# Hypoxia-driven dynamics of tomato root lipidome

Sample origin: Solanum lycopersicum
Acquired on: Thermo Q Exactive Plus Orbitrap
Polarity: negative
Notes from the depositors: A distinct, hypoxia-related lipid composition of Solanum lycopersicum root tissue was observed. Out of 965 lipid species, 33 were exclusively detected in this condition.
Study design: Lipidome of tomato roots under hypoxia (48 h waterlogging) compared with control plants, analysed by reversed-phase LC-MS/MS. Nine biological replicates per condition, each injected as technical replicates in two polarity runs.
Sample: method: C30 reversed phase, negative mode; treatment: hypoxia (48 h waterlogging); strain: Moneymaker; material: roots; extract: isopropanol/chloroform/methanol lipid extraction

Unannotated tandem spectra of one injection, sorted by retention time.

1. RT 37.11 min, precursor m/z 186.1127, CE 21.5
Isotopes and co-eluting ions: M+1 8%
Ion m/z,int
57.997,2
59.012,2
67.080,2
80.876,2
100.932,2
112.985,2
125.096,54
142.094,3
142.897,15
143.070,2
158.892,23
186.113,100

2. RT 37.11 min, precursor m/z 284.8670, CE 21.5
Ion m/z,int
53.008,3
93.106,2
112.984,12
158.889,13
186.195,2
252.877,100
284.867,4

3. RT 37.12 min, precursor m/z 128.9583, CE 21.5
Ion m/z,int
61.987,18
71.091,100
85.028,81
101.023,29
106.849,23

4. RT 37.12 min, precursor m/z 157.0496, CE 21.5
Ion m/z,int
56.023,3
69.033,4
85.064,4
89.023,31
98.938,31
99.924,5
111.008,5
113.059,40
113.096,4
113.925,100
114.092,3
114.989,4
157.050,20

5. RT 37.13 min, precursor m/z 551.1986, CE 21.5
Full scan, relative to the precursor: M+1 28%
Ion m/z,int
68.994,11
112.984,100

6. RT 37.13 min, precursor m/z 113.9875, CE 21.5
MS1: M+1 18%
Ion m/z,int
57.033,4
59.049,5
68.994,100
69.998,95
113.988,20

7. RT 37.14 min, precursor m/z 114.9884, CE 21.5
Ion m/z,int
68.994,100
69.997,7
71.012,13
71.049,8
97.930,9
99.924,36
114.988,13

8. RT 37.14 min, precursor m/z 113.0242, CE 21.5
Ion m/z,int
68.994,100

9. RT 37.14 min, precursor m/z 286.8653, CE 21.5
Ion m/z,int
75.889,3
112.984,22
140.983,3
160.888,8
198.923,4
254.875,100

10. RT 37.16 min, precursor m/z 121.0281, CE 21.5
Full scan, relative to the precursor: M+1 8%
Ion m/z,int
51.978,2
71.983,2
72.949,2
94.028,3
121.028,100

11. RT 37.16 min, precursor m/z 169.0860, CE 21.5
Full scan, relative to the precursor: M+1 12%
Ion m/z,int
71.049,8
83.049,4
97.064,5
122.041,2
123.080,4
125.059,5
125.096,100
169.086,40

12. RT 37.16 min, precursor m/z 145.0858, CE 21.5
Ion m/z,int
83.049,28
99.080,17
99.924,5
100.932,37
101.059,35
101.932,6
115.919,100
116.920,7
145.086,23

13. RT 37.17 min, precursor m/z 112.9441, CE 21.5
Ion m/z,int
59.049,2
68.994,100

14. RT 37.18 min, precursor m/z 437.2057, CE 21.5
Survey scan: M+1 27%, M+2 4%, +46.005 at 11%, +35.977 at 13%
Ion m/z,int
68.994,11
70.301,2
112.984,100

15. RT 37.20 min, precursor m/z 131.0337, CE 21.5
Ion m/z,int
82.969,13
85.064,51
87.044,100
99.924,21
113.925,39
131.034,50

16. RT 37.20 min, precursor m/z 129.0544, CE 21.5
Ion m/z,int
61.987,32
71.928,19
85.028,100
101.023,33
129.055,27

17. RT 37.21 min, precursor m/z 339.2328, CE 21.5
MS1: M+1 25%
Ion m/z,int
163.111,4
339.233,100

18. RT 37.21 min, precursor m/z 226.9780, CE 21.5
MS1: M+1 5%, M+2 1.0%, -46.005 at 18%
Ion m/z,int
68.994,8
112.984,100

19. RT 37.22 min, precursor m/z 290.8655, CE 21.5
Ion m/z,int
112.984,2
164.888,10
258.847,2
258.876,100
290.866,3

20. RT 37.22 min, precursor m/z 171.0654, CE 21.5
Ion m/z,int
59.012,8
68.994,16
69.977,80
74.960,34
76.956,47
102.955,11
109.064,17
112.984,100
127.075,89
171.065,51

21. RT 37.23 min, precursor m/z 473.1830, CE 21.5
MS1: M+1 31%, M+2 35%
Ion m/z,int
52.745,4
62.648,3
68.994,9
71.198,6
71.203,13
71.207,9
82.365,3
97.299,4
108.706,4
112.984,100
132.434,4
221.394,4
225.518,4
249.181,4

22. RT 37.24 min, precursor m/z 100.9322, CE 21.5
Ion m/z,int
76.038,2
100.932,100

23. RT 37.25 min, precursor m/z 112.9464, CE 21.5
Ion m/z,int
68.994,100

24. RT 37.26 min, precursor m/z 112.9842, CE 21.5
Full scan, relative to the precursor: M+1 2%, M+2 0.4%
Ion m/z,int
59.049,2
68.994,100
112.984,10

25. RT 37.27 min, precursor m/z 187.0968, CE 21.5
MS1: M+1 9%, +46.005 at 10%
Ion m/z,int
59.012,2
99.924,4
115.920,2
125.059,3
125.096,48
126.099,1
142.897,12
143.070,1
143.898,18
144.922,1
157.929,1
158.892,20
159.893,23
187.097,100

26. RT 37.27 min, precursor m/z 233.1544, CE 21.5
Ion m/z,int
83.049,2
112.984,8
138.999,24
157.884,8
158.884,4
158.892,6
159.065,3
159.893,10
188.942,9
200.865,3
200.939,34
201.864,3
201.940,31
233.152,100

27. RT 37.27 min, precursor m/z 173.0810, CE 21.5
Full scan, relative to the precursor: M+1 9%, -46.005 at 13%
Ion m/z,int
59.012,7
76.957,6
78.953,5
104.952,3
111.080,63
112.984,9
117.945,3
129.091,5
129.878,3
145.086,3
155.070,3
155.886,7
156.894,8
173.081,100

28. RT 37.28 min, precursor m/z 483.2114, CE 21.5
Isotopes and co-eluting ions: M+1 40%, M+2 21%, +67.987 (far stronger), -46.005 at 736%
Ion m/z,int
63.944,9
74.015,10
112.984,51
115.919,26
158.974,100
331.208,10

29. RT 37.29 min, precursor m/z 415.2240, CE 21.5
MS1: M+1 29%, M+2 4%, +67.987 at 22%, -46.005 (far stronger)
Ion m/z,int
125.892,32
149.886,31
212.911,69
213.913,100
242.914,54
323.686,32

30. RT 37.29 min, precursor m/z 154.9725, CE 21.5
Ion m/z,int
58.990,12
60.986,28
68.994,20
101.037,3
111.043,2
111.080,2
112.984,100
154.973,3

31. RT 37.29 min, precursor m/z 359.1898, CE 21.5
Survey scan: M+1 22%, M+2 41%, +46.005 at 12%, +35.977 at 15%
Ion m/z,int
68.094,28
112.984,97
233.165,100
295.182,84
354.336,39

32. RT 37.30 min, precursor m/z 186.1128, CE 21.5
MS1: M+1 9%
Ion m/z,int
69.003,11
69.008,40
97.064,2
112.984,4
125.096,66
142.094,3
142.897,17
158.892,24
186.113,100

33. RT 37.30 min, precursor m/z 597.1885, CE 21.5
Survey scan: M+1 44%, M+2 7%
Ion m/z,int
100.932,19
112.984,14
115.919,54
158.974,100

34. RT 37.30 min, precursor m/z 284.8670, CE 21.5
Ion m/z,int
66.081,2
74.081,2
112.984,10
158.889,11
252.877,100
253.029,2
284.867,3

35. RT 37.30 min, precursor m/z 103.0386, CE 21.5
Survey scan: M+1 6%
Ion m/z,int
57.033,100
59.012,8
59.049,30
76.965,4
103.039,22

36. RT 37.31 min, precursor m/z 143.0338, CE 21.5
Ion m/z,int
75.007,65
96.980,56
113.925,100

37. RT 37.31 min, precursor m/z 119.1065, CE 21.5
Ion m/z,int
51.917,35
61.987,100
100.924,64
101.922,39

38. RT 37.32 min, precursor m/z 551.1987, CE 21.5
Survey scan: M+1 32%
Ion m/z,int
68.994,10
112.984,100

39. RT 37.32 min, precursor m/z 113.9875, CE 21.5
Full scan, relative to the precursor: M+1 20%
Ion m/z,int
57.033,4
59.049,5
68.994,100
69.998,86
113.988,20

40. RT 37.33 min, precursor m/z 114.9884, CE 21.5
Ion m/z,int
68.994,100
71.012,11
97.930,7
99.924,40
114.988,14

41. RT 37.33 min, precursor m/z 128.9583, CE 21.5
Ion m/z,int
76.072,24
85.028,100
101.023,31

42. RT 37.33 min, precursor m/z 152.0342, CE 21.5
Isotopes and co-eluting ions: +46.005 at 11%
Ion m/z,int
78.958,4
108.044,6
120.895,4
152.034,100

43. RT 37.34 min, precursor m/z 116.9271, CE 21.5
Ion m/z,int
70.880,1
71.049,1
73.028,3
99.924,10
100.925,1
116.927,100

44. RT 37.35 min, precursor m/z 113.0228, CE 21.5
Ion m/z,int
59.049,2
68.994,100

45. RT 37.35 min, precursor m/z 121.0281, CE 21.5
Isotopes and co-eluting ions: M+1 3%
Ion m/z,int
53.689,2
65.778,2
70.372,3
70.377,12
71.852,2
84.444,2
94.028,3
121.028,100

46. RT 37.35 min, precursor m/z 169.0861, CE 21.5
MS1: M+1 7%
Ion m/z,int
71.049,7
97.064,7
114.137,3
125.059,10
125.096,100
126.915,3
169.086,39

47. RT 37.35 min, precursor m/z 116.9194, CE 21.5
Ion m/z,int
71.048,6
73.028,41
99.924,100
100.924,9

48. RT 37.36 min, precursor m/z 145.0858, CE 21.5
Ion m/z,int
70.073,27
70.077,5
83.049,31
99.080,16
99.924,3
100.932,34
101.059,33
101.932,5
115.919,100
116.919,12
116.927,8
127.038,3
145.085,23

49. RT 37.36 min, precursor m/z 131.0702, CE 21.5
Ion m/z,int
71.070,15
85.064,38
87.044,100
99.924,34
113.023,16
113.924,25
131.070,89

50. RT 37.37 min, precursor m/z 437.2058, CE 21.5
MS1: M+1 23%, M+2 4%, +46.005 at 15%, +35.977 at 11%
Ion m/z,int
68.994,10
70.302,3
112.984,100

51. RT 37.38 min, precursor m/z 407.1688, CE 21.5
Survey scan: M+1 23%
Ion m/z,int
52.127,3
55.293,3
63.240,3
68.994,12
69.616,3
70.632,24
84.664,3
90.519,3
112.984,100
113.340,3
158.619,4
175.255,3
185.118,3
292.586,3

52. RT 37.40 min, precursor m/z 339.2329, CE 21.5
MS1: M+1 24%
Ion m/z,int
163.111,4
339.233,100

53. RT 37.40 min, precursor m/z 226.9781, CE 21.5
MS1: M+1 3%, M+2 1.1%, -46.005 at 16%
Ion m/z,int
68.994,7
112.984,100

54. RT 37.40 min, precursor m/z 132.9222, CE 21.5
Ion m/z,int
100.932,7
115.919,100
116.919,4
132.922,17

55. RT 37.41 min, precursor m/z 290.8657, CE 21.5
Ion m/z,int
112.984,2
164.888,11
258.876,100
258.904,3
290.866,3

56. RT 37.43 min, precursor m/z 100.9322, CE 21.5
Ion m/z,int
57.033,2
100.932,100

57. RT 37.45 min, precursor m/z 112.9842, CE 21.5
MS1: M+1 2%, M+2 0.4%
Ion m/z,int
59.049,2
68.994,100
112.984,9

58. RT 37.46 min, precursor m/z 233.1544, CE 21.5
Ion m/z,int
112.984,8
120.081,2
138.999,24
145.922,2
157.884,8
158.884,3
158.892,6
159.893,8
188.942,7
200.866,4
200.939,24
201.864,3
201.940,29
233.153,100

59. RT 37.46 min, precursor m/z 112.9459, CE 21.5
Ion m/z,int
59.049,2
68.994,100

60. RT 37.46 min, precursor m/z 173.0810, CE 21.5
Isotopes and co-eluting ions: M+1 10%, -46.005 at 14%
Ion m/z,int
59.012,6
76.957,5
78.953,6
89.023,2
111.044,3
111.080,53
112.984,10
116.927,2
127.111,5
129.090,4
129.878,4
155.886,5
156.894,8
173.081,100

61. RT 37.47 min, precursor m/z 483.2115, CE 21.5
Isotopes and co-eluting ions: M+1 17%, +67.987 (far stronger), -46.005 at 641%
Ion m/z,int
75.945,8
100.932,29
112.984,56
115.919,41
157.043,9
158.974,100
206.837,11
291.871,9
310.901,10
384.424,10
446.224,9

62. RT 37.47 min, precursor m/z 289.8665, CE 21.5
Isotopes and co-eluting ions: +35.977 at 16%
Ion m/z,int
60.995,3
148.040,3
148.149,3
163.888,11
166.056,3
241.275,3
257.876,100
258.875,4
289.866,3

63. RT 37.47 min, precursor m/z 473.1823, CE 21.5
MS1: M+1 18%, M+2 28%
Ion m/z,int
59.015,3
68.994,9
96.952,4
100.106,4
112.984,100
180.020,4
261.718,3
269.762,4
392.942,4

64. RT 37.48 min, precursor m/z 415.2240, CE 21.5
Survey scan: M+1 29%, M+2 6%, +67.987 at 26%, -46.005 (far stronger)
Ion m/z,int
72.922,32
112.984,40
212.911,100
213.911,45
214.918,46
241.913,44
310.775,35

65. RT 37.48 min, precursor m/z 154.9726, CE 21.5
Ion m/z,int
58.990,12
60.986,24
68.994,18
101.037,3
112.984,100
154.973,2

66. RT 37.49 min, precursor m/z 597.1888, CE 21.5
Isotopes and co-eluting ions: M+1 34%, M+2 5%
Ion m/z,int
100.932,20
112.984,14
115.919,41
151.006,2
158.974,100
212.793,2
473.312,2
526.279,2

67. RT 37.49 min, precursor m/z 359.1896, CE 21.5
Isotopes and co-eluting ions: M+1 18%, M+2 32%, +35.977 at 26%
Ion m/z,int
69.086,28
112.984,52
171.214,26
190.888,35
233.166,100
295.182,54

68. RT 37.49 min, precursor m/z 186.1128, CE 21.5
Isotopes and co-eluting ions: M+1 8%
Ion m/z,int
55.951,2
97.064,2
125.096,53
142.094,2
142.897,15
158.892,19
186.113,100

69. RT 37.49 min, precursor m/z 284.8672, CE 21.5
Ion m/z,int
96.890,2
112.984,10
127.006,3
158.890,12
227.799,2
252.877,100
284.867,4

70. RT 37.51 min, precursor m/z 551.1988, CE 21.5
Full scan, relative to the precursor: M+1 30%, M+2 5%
Ion m/z,int
68.994,11
112.984,100

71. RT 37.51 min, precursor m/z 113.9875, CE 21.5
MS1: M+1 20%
Ion m/z,int
57.033,4
59.049,5
68.994,100
69.998,94
97.930,3
113.987,18

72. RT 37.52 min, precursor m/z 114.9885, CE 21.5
Ion m/z,int
59.049,5
68.994,100
71.012,6
71.048,4
78.966,4
97.930,8
99.924,41
114.989,10

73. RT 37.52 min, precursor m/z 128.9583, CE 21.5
Ion m/z,int
79.039,18
85.028,100
101.023,30

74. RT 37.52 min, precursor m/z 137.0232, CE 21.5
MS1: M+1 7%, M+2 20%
Ion m/z,int
60.015,9
93.033,86
93.044,20
108.020,14
137.023,100

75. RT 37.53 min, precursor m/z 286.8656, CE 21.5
Ion m/z,int
71.021,3
108.090,3
112.984,23
160.888,9
170.942,3
189.006,3
197.007,3
254.875,100

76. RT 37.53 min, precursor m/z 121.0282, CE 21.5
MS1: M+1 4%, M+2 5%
Ion m/z,int
70.929,2
70.931,3
70.936,6
89.064,2
94.028,3
121.028,100

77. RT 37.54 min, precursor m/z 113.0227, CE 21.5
Ion m/z,int
59.049,2
68.994,100

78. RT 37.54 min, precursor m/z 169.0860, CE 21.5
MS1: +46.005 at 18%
Ion m/z,int
69.033,3
71.049,7
97.064,6
125.059,8
125.096,100
169.086,42

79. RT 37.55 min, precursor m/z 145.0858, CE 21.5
Ion m/z,int
83.049,29
99.080,20
99.924,4
100.932,35
101.059,33
101.933,4
115.919,100
116.919,12
116.927,7
145.086,27

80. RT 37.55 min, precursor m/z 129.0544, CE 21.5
Ion m/z,int
61.987,51
85.028,100
101.023,30
129.054,34

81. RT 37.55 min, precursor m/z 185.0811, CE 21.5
Ion m/z,int
78.062,3
85.917,3
123.080,6
125.096,15
140.899,69
141.091,46
156.894,100
165.965,4
185.081,35

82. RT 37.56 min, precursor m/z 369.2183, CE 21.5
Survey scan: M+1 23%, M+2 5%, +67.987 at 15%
Ion m/z,int
59.067,4
112.984,6
222.182,4
232.986,26
233.165,55
295.181,100

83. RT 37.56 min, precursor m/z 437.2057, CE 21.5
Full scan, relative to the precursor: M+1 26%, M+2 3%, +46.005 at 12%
Ion m/z,int
68.994,10
112.984,100

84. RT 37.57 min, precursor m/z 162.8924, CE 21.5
Ion m/z,int
114.077,1
118.991,4
119.049,4
162.892,100

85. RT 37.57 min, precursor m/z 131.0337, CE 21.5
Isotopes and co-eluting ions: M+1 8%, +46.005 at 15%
Ion m/z,int
60.903,14
85.064,47
87.044,100
99.924,26
113.925,32
131.034,33

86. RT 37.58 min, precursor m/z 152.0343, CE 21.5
Ion m/z,int
50.989,3
78.958,3
108.044,4
122.036,5
149.859,3
152.034,100

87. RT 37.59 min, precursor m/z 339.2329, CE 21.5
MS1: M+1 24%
Ion m/z,int
163.112,4
339.233,100

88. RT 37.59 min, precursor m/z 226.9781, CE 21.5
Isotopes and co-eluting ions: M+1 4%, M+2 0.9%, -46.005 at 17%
Ion m/z,int
68.994,8
112.984,100

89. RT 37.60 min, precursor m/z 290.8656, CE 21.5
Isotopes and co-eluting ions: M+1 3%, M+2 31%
Ion m/z,int
112.984,2
164.888,10
258.847,3
258.876,100
258.904,2
290.865,4

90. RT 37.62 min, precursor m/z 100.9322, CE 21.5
Ion m/z,int
57.033,3
100.932,100

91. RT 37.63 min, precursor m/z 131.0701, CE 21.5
Ion m/z,int
72.042,13
85.064,42
87.044,100
99.924,29
113.925,34
131.070,75
